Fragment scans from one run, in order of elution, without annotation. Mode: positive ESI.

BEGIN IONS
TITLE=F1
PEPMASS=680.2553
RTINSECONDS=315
337.1024 49
338.1044 10
351.2139 5
365.1341 100
366.1387 20
367.1360 3
END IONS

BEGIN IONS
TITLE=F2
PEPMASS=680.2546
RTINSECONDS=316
337.1030 47
338.1079 9
351.2113 5
353.2274 5
365.1333 100
366.1372 22
END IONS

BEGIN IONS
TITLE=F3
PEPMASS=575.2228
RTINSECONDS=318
143.0806 3
201.1223 4
261.1060 34
262.1082 6
337.1021 100
338.1038 16
365.1342 32
366.1382 6
END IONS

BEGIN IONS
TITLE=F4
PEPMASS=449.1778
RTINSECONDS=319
105.0304 10
123.1258 7
130.0476 7
133.0621 33
137.0973 10
147.0391 8
193.1158 8
209.1126 8
223.0624 8
229.0639 31
233.0653 7
233.1109 9
237.1264 7
241.0681 7
243.0316 8
247.1163 8
259.0447 7
262.0320 10
269.0980 12
271.1499 14
272.2009 8
273.1103 9
275.1762 7
277.0833 9
285.0423 9
309.1429 11
333.0846 18
337.0953 9
337.1685 7
343.2665 9
377.2211 7
407.0725 7
432.2764 9
447.2389 7
447.2660 10
449.1729 100
END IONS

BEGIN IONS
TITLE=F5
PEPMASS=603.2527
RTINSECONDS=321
125.1012 4
149.0653 3
163.0695 4
227.1243 5
259.0862 3
261.1056 30
262.1094 5
277.1633 3
329.1619 4
337.1066 4
338.1081 4
349.1580 3
349.1902 3
355.1776 3
365.1333 100
365.1874 3
366.1384 30
367.1388 5
601.3268 3
END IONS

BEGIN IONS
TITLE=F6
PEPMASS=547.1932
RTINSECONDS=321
233.0750 21
337.1023 100
338.1072 16
339.1036 3
END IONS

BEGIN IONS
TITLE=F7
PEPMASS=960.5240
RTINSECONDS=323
95.0810 3
109.1007 4
141.0148 14
145.0459 9
159.0260 7
163.0568 21
163.1438 4
177.0363 5
189.1640 4
191.1758 5
203.1772 5
207.1703 4
221.1888 6
233.1890 4
247.2043 5
315.2673 4
321.0816 9
325.1102 4
339.0887 10
383.3286 4
405.3536 11
406.3545 6
423.3611 73
424.3630 28
425.3730 5
441.3709 100
442.3720 37
443.3786 5
459.3835 4
581.3845 6
599.3917 27
600.3978 10
601.4006 4
617.4017 10
618.4067 7
635.4141 6
END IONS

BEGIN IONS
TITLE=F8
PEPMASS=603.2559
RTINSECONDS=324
111.0802 5
139.1100 4
149.0592 4
181.0812 4
186.1066 4
209.1483 4
227.0878 5
227.1223 6
235.0914 4
243.1042 5
245.1352 4
261.1049 18
262.1100 14
265.1706 4
277.1676 6
279.0461 5
292.1335 4
293.1306 6
293.1703 5
297.1820 4
299.1366 10
300.1465 7
303.1338 6
319.2133 4
320.0378 4
321.1988 4
337.1033 7
338.1149 4
365.1339 100
366.1350 21
407.1238 4
416.7442 5
423.0813 5
499.7336 8
513.2000 4
551.3116 4
END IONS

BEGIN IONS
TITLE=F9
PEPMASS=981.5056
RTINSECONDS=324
147.1111 2
211.1225 2
237.1265 2
279.1538 2
305.1911 2
325.1777 2
327.2429 2
337.0967 2
360.2131 2
367.2090 2
439.7437 2
443.2476 2
483.2765 2
496.3075 2
499.2429 4
500.7416 2
523.1311 2
557.0952 3
560.7838 2
583.2120 2
589.1414 2
598.8777 2
639.1314 2
647.2344 2
664.3151 3
665.2118 2
670.2028 2
681.2141 2
681.3099 2
749.2955 2
777.4303 2
794.5560 2
832.2767 2
978.9780 4
979.4855 2
981.5011 100
END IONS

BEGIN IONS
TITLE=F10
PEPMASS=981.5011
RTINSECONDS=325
81.0268 3
131.0820 7
145.1078 3
155.0725 3
163.0373 3
168.0639 3
175.1439 4
185.1273 5
195.0960 3
211.1086 3
217.1883 3
219.1312 3
259.0830 3
313.1908 3
321.1399 3
338.0977 3
352.1947 3
369.1274 3
372.1543 3
403.7495 3
405.2474 4
441.2176 4
441.3696 3
450.2777 3
457.2480 3
525.6904 3
550.0430 3
553.3197 3
570.0709 3
577.3676 4
591.2396 3
712.0833 3
750.3116 3
978.5053 3
979.5347 3
981.5018 100
END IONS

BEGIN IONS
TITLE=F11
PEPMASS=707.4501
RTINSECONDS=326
245.1516 5
337.2497 6
355.2610 100
356.2653 25
357.2663 4
365.1346 11
366.1361 3
373.2715 25
374.2742 6
END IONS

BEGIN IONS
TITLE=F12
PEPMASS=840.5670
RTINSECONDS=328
355.2619 7
356.2636 5
373.2720 5
374.2750 5
431.2747 100
432.2778 27
433.2796 5
449.2852 11
840.5635 5
END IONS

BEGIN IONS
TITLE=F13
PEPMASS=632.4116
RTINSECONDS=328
207.1326 4
337.1032 7
337.2522 4
355.2605 100
356.2655 24
357.2725 3
373.2728 34
374.2752 13
419.2658 4
428.2629 6
431.2798 4
437.2719 5
447.2393 7
465.2505 10
483.2678 5
614.4019 4
623.4039 5
623.9014 5
632.4120 6
END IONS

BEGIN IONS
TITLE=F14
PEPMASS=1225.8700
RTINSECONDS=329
355.2612 16
356.2762 3
373.2701 60
374.2764 16
391.2796 7
799.5690 16
800.5752 5
817.5808 100
818.5850 50
819.5872 16
END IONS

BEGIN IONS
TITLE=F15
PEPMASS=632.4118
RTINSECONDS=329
124.0763 3
127.1213 3
133.0816 6
205.1495 4
207.1327 4
209.1429 3
219.1337 4
253.1661 3
317.1331 4
317.1877 3
321.2036 11
337.1024 13
355.2593 100
356.2650 18
357.2695 5
359.2211 4
365.1354 10
371.2652 4
373.2696 36
374.2732 19
375.2669 4
401.2487 5
410.2518 10
419.2639 8
426.3166 4
428.7677 6
431.2755 8
432.2941 5
437.2697 5
437.7756 6
465.2459 21
466.2592 5
467.2553 3
614.8873 3
623.9114 5
629.3011 4
END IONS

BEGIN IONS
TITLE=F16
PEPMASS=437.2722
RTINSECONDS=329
95.0798 5
143.0795 5
147.1117 6
151.1087 5
163.1508 5
169.0419 5
181.0971 5
185.1284 5
227.1198 5
245.1503 12
247.1683 8
255.2030 8
260.0978 5
267.1186 9
267.2394 7
272.1420 5
285.1199 5
299.0931 5
299.1229 5
299.1911 5
319.2361 6
325.1443 7
355.2589 100
356.2654 39
365.2137 5
373.2688 10
393.2169 6
400.2378 6
409.1796 10
410.1929 6
419.2670 7
425.2043 7
434.2858 6
435.2370 8
435.2687 15
437.2783 11
END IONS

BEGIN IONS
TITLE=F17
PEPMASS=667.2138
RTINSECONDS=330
169.0961 3
227.1405 7
337.1017 60
338.1034 8
353.0971 100
354.0998 18
549.2310 3
609.2493 13
END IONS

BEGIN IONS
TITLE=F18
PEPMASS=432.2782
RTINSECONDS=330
93.0630 9
105.0304 12
105.0678 17
107.1464 8
123.0730 8
125.0567 7
132.0506 10
138.0923 8
142.0883 7
145.0950 13
165.0522 11
171.1069 7
173.0786 9
173.1331 8
189.1163 8
197.1215 9
227.0587 11
227.1255 24
229.0798 15
241.1244 9
245.1305 13
248.1363 8
250.1823 7
267.1512 9
300.2001 9
319.1806 8
352.1808 9
356.2602 13
377.2331 9
395.2411 8
398.2394 7
413.2502 8
415.2446 9
429.2308 12
429.2753 10
432.2776 100
END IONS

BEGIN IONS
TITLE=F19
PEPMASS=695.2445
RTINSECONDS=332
91.0504 5
95.0823 5
133.0814 5
179.0992 4
215.0376 4
263.1430 5
281.0994 6
283.1728 4
285.0974 6
306.1414 4
337.1031 18
353.0978 91
353.2186 5
354.0987 20
355.1000 7
355.2606 6
356.2787 4
365.1332 100
365.1880 6
366.1368 34
366.2000 6
366.3206 6
368.9999 5
377.2037 4
377.2275 5
378.2035 4
381.0986 7
381.1323 11
381.1840 6
387.2003 6
433.1279 5
447.2412 5
456.2854 4
459.2734 5
465.2525 7
617.3669 4
END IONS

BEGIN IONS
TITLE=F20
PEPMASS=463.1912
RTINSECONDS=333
95.0456 5
97.0962 4
105.0297 5
123.0569 9
132.0498 5
133.0988 6
137.0536 6
139.0375 6
147.1176 5
149.0917 5
163.0284 5
164.9232 4
167.0555 8
167.0861 5
173.1278 7
178.9945 7
193.1299 6
233.0713 11
251.1314 5
271.0878 5
272.0290 6
317.1204 5
322.2332 5
326.0686 6
347.1103 24
348.1187 7
353.1103 4
363.2030 5
376.1877 5
384.6855 5
417.2066 6
429.2429 6
448.2486 4
461.2146 5
461.2925 4
463.1925 100
END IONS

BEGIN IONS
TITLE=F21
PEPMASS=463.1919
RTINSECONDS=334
95.0427 4
105.0259 4
105.0641 7
113.0912 5
123.0426 5
123.0767 9
125.0551 4
125.0942 5
147.0757 6
149.0528 5
157.1132 5
160.9840 4
165.0882 5
167.0625 6
184.0721 5
185.1099 5
187.1414 5
199.0668 4
207.1209 6
217.0383 5
231.0964 4
233.0744 10
243.0895 11
248.0547 5
251.1289 8
252.1661 5
262.1001 5
285.1244 5
287.1677 5
335.1770 4
347.1079 37
348.1115 17
355.2701 6
460.3270 5
461.3055 5
463.1932 100
END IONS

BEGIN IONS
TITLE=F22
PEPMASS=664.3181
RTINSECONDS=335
95.0482 3
125.0932 3
149.0567 7
157.0982 5
169.0984 10
185.1279 10
213.1125 6
227.1361 11
269.1516 3
287.1590 13
288.1668 6
289.1777 3
305.2077 4
321.1962 15
325.1927 5
333.1720 6
335.2181 9
336.2183 6
337.1035 83
337.2032 3
338.0998 9
347.1878 6
348.1823 6
349.1965 4
351.0823 3
351.1824 4
351.2139 9
353.0957 100
354.1026 10
365.1322 6
366.1449 4
405.1840 3
407.1994 5
426.2254 3
549.2150 3
609.2536 3
END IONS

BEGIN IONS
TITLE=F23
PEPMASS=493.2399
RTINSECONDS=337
105.0319 7
142.9612 8
150.0667 6
160.0581 7
161.0092 10
164.9156 10
176.0469 7
204.1791 7
209.0826 9
219.1355 7
225.0535 7
233.0640 8
236.0927 7
249.1116 7
255.1540 10
261.1013 9
263.1066 8
291.1626 7
305.1329 13
316.1631 9
324.2488 6
337.1219 8
338.1141 7
343.1947 7
354.2373 7
365.2081 8
371.1142 8
413.2275 11
431.2358 7
451.0804 6
454.2885 8
457.1476 7
467.2550 14
474.2981 10
489.3270 6
493.2362 100
END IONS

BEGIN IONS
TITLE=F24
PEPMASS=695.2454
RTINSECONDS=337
97.0617 4
140.0635 4
149.0546 4
164.9146 5
203.1014 4
212.1313 4
228.1305 6
229.0768 4
243.1617 4
251.0241 4
276.1429 4
276.8574 4
307.1606 5
317.2057 5
328.1644 5
337.1072 12
338.1042 4
349.6635 5
352.1687 4
353.0979 39
354.0959 17
354.2329 5
355.0937 4
364.1792 4
365.1343 100
365.1858 4
366.1346 16
367.1418 8
368.1231 5
369.2148 5
375.2447 4
381.1196 8
415.1946 5
445.3194 5
679.3839 7
693.3798 4
END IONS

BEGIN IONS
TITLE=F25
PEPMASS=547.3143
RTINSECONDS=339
233.0759 13
337.1017 100
338.1057 18
339.1012 3
545.3223 4
545.3512 4
547.3095 3
END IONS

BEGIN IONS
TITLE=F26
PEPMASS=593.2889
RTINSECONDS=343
124.0737 7
133.0594 7
135.1115 8
159.1115 8
180.0966 100
181.0992 6
188.0654 9
205.1052 9
209.1284 8
211.0738 13
227.1291 12
233.0721 8
241.1898 6
245.1321 9
249.1399 8
263.1052 7
267.1044 9
277.1742 43
278.1263 8
281.1382 6
301.1533 33
303.1696 22
333.1630 7
337.1030 34
338.1016 10
343.1677 21
344.1727 18
365.1346 8
367.1735 10
396.1972 7
402.2265 7
460.1190 6
468.2473 6
469.2515 7
541.3420 7
591.4069 17
END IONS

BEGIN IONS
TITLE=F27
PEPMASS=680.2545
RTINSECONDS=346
337.1026 51
338.1058 11
365.1335 100
366.1365 25
367.1394 5
END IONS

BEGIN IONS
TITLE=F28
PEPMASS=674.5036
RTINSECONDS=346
81.0645 5
105.0358 5
111.1135 4
117.0860 11
119.0439 5
133.0819 12
137.1278 8
149.0558 22
155.0659 4
163.0703 41
164.0748 6
169.1050 6
175.1443 5
177.0528 5
177.1086 8
201.1224 5
219.0936 4
229.1274 5
243.1098 5
266.2144 4
267.1178 5
280.0857 5
303.1307 6
331.1857 4
335.2172 6
337.1039 37
338.1022 5
343.1525 9
361.1909 7
365.1335 100
366.1332 8
409.2157 6
411.1736 4
428.2073 4
559.3293 4
600.2631 4
END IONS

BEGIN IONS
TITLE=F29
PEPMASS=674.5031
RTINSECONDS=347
117.0863 16
118.0892 6
133.0826 17
137.0509 7
137.0954 7
141.0841 8
149.0551 51
149.1290 7
163.0717 68
164.0744 30
168.1091 6
175.1288 16
177.1082 11
191.0607 7
211.1457 7
243.0971 8
289.1325 6
309.2349 8
315.1303 13
327.1993 7
330.1690 7
335.1793 9
335.2161 16
337.1042 54
359.1418 9
361.2115 10
362.3463 6
363.2135 8
365.1330 100
366.1342 14
459.2778 10
593.2050 8
603.3458 8
639.4667 10
649.3606 7
674.5087 10
END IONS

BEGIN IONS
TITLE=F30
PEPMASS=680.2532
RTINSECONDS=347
337.1023 52
338.1066 12
365.1340 100
366.1362 29
END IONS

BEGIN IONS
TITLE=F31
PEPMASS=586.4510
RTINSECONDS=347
109.0579 6
111.1124 19
123.0788 6
133.0811 6
135.0731 10
149.0658 6
153.0509 7
177.1084 6
185.1249 7
193.1122 7
214.1115 6
218.1303 8
219.1368 7
243.1527 10
245.1365 6
249.1013 8
261.1067 12
263.1451 7
307.1779 11
319.1790 8
337.1002 100
338.1039 41
339.1034 8
342.9732 6
345.1922 8
363.2100 6
365.1285 9
365.1906 6
371.2219 10
383.2027 11
423.1919 6
551.4257 6
554.3514 6
583.3035 7
583.6718 6
584.3083 7
END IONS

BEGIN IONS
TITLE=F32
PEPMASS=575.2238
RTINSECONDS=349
125.0910 5
139.0725 4
149.0587 6
166.0832 3
189.1098 10
193.1168 3
213.1100 9
227.1277 13
233.0733 4
246.1414 4
261.1064 61
262.1076 7
267.1547 3
337.1032 100
337.2469 8
338.1049 15
339.1088 3
355.2160 8
365.1338 51
366.1366 13
373.2178 7
383.2017 4
387.1985 4
387.2375 4
397.2270 3
502.3305 5
525.2886 3
543.3207 4
END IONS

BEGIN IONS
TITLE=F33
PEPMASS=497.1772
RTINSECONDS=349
86.0640 5
89.0590 6
93.0656 5
95.0513 5
125.0936 7
129.0510 9
153.0859 11
154.0534 5
159.0859 5
165.0897 6
172.0788 5
195.1216 5
210.1430 6
224.1647 5
233.0742 12
237.0797 5
252.1589 6
261.1060 24
261.1951 5
267.1993 5
277.0612 9
277.1552 5
281.2113 5
300.2055 7
331.2091 6
337.1030 5
340.1315 5
354.1765 7
355.1829 6
375.1434 6
381.0980 18
385.1859 5
415.2885 6
438.7361 5
495.2730 6
497.1731 100
END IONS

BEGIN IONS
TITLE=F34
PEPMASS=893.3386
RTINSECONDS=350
137.0552 19
145.0286 4
146.0905 3
151.0716 5
177.0509 100
178.0543 13
201.0523 7
203.1004 6
248.0566 4
291.1949 3
295.1360 4
315.1208 8
327.1581 5
337.1042 7
353.0976 3
355.1226 24
363.1584 5
364.1513 3
381.1748 3
382.1757 3
425.1179 3
475.2017 4
643.0719 3
END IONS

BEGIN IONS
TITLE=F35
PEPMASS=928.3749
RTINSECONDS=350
81.0291 3
137.0561 6
145.0241 8
151.0696 5
163.0771 3
177.0511 100
178.0557 13
201.0550 5
203.1043 4
253.0774 4
255.1895 3
274.2448 3
283.1074 3
325.1362 4
337.1055 8
339.1539 5
351.1543 6
352.1552 3
355.1148 12
357.1903 3
407.3612 3
475.2113 4
476.2104 8
602.2042 4
613.2407 3
633.2872 5
665.4159 3
684.1151 3
745.8074 3
831.4073 3
924.0104 5
925.4728 3
END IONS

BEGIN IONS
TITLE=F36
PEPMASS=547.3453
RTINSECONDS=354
125.0925 5
233.0760 15
245.1351 6
261.1076 4
262.1059 4
337.1015 100
338.1052 24
339.1015 4
369.2206 4
387.2424 3
545.3656 5
END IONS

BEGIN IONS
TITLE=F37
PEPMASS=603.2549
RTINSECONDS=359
101.0544 5
102.0644 6
123.0822 11
141.0911 10
145.0565 5
147.0454 5
149.0575 9
153.0890 6
171.1005 14
177.1116 9
189.1028 7
222.1399 5
225.2699 5
227.1295 18
228.1246 9
239.1629 6
243.1374 5
245.1330 7
261.1057 11
289.1673 5
295.0888 5
314.1475 5
336.0857 5
337.1107 15
351.2044 5
365.1338 100
366.1358 23
397.1758 6
398.2171 7
413.2135 9
418.2401 5
423.2356 5
453.2375 6
489.2529 5
584.3176 5
601.3696 5
END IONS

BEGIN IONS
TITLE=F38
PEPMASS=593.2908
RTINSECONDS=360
97.0967 14
107.0819 12
125.0920 32
171.0992 24
189.1077 49
194.1218 9
223.0684 15
224.1175 9
227.1238 100
228.1282 13
245.1355 30
251.1168 9
257.1334 13
261.1020 9
275.1208 9
277.1738 19
279.1529 19
293.2064 15
297.1288 9
337.1025 27
365.1319 15
369.2247 44
381.1544 9
387.2379 72
388.2400 23
397.2221 15
399.1863 10
409.2204 14
539.3116 11
539.3549 9
557.3288 30
558.3288 10
575.2823 13
576.2909 11
591.3043 11
591.4045 21
END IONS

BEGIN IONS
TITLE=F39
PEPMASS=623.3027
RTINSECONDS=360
145.0263 10
145.0984 9
169.0419 9
193.1521 9
209.0777 20
211.0899 11
225.0892 9
227.1176 9
228.1259 9
249.1855 11
261.1196 10
293.1708 10
305.2071 11
307.0902 63
307.1910 24
307.2197 38
308.0996 17
308.2148 9
316.2835 9
323.1260 10
337.1034 54
338.1058 18
343.1857 11
365.1353 19
379.1056 9
380.1570 9
382.2547 9
416.1897 11
435.1871 13
436.1966 14
437.2047 27
573.2554 13
591.2758 14
620.3328 19
620.3686 10
623.3036 100
END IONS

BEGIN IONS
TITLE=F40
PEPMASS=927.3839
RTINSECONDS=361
97.0593 3
121.0620 3
123.0783 2
129.0515 2
149.0847 3
177.0482 3
235.7868 3
306.8485 2
316.3148 3
321.2045 2
325.1503 2
335.2126 3
337.1136 2
338.1095 2
365.1370 3
365.2179 3
366.2076 9
425.2314 3
426.2320 4
534.1613 2
559.1946 2
605.2540 3
605.3425 2
613.3007 3
635.0820 2
650.9286 4
667.3314 4
676.1838 2
807.3235 2
867.3599 16
867.4557 3
868.3639 7
869.3663 4
923.0043 8
924.0214 7
927.3841 100
END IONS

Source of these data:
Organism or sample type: Homo sapiens
Mass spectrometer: maXis
Study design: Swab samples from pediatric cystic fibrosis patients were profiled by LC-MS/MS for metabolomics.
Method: maXis LC-MS/MS
Clinical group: pediatric cystic fibrosis
Study: Pediatric CF samples
